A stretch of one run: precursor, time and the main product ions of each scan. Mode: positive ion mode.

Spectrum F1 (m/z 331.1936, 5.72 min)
mz                 RelativeIntensity
99.0377            891
133.1032           952
146.0722           873
178.0473           882
213.1595           1362
226.1498           961
239.1450           917
267.2122           943
268.2668           10000
269.2641           3730

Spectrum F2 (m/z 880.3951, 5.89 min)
mz                 RelativeIntensity
147.0446           951
184.0721           1935
378.2484           1993
425.3570           775
520.2689           873
641.3919           789
760.3579           931
820.3649           3823
821.3707           1675
880.3866           10000

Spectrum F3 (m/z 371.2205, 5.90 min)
mz                 RelativeIntensity
109.0658           640
119.0888           627
133.0641           473
145.1156           419
158.9971           541
159.1138           429
184.0744           701
266.0617           1954
331.9528           416
371.2208           10000

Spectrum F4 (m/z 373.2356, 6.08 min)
mz                 RelativeIntensity
119.0848           1135
137.0942           1223
147.1219           1179
231.1112           1517
245.2193           1190
258.1030           1223
259.1047           1135
341.2044           2717
371.1557           2063
373.2372           10000

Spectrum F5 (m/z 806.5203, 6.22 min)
mz                 RelativeIntensity
155.0791           208
163.1504           211
184.0741           1085
203.1842           212
207.1219           192
335.1936           323
462.3338           195
539.3173           182
778.5108           215
806.5177           10000

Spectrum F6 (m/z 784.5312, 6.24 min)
mz                 RelativeIntensity
184.0765           6582
199.1809           7417
227.1795           9746
340.2694           8076
374.2523           7705
411.3000           7754
445.2861           7295
558.3532           6616
671.4539           8657
784.5389           10000

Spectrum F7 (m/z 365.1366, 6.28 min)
mz                 RelativeIntensity
117.0707           5125
171.1223           3848
255.2083           10000
257.2172           4518
272.1333           3723
274.1567           3348
286.1574           3348
301.2145           4814
350.1913           3552
363.1891           9235

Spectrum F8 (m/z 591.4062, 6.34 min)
mz                 RelativeIntensity
109.1054           240
127.0730           161
159.1158           269
185.1419           155
202.1702           163
215.1819           204
283.1768           192
352.1421           208
399.6503           151
591.4058           10000

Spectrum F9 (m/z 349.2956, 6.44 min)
mz                 RelativeIntensity
117.0739           4111
125.0949           986
156.0827           1763
184.0710           1343
218.0963           2021
219.1047           10000
220.1049           1874
232.1078           1392
234.0828           1504
246.1215           1070

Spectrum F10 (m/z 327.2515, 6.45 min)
mz                 RelativeIntensity
95.0835            1239
99.0460            692
99.0786            809
123.0856           1406
178.0856           699
181.0924           867
183.1415           984
184.1731           721
308.3120           1006
327.2477           10000

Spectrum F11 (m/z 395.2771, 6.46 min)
mz                 RelativeIntensity
117.0697           4067
125.0079           1931
184.0796           3162
217.1069           2341
279.0558           1743
354.6944           1760
361.1818           2273
362.1826           1897
393.3538           2273
395.2797           10000

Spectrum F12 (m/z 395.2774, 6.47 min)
mz                 RelativeIntensity
121.0978           1195
133.0668           1218
143.0847           1973
156.0701           1218
193.1564           1600
202.1667           1589
239.1780           1262
336.1022           1161
362.1876           1815
395.2768           10000

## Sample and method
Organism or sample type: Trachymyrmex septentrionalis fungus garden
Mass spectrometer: maXis
Study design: Fungus garden extracts from Trachymyrmex septentrionalis ant colonies were profiled by LC-MS/MS to test an ion identity networking workflow. The design is observational across colonies, with methanol blanks and a standard mix.
Preparation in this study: Fungus gardens extracted with dichloromethane:methanol 2:1; UltiMate 3000 UPLC, Kinetex C18 1.7 um 50x2.1 mm column, maXis Q-TOF, ESI positive.
Material: fungus garden
Extract: dichloromethane-methanol 2:1
Method: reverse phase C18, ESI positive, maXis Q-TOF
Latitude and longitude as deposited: 34.92 N, 79.35 W
Title: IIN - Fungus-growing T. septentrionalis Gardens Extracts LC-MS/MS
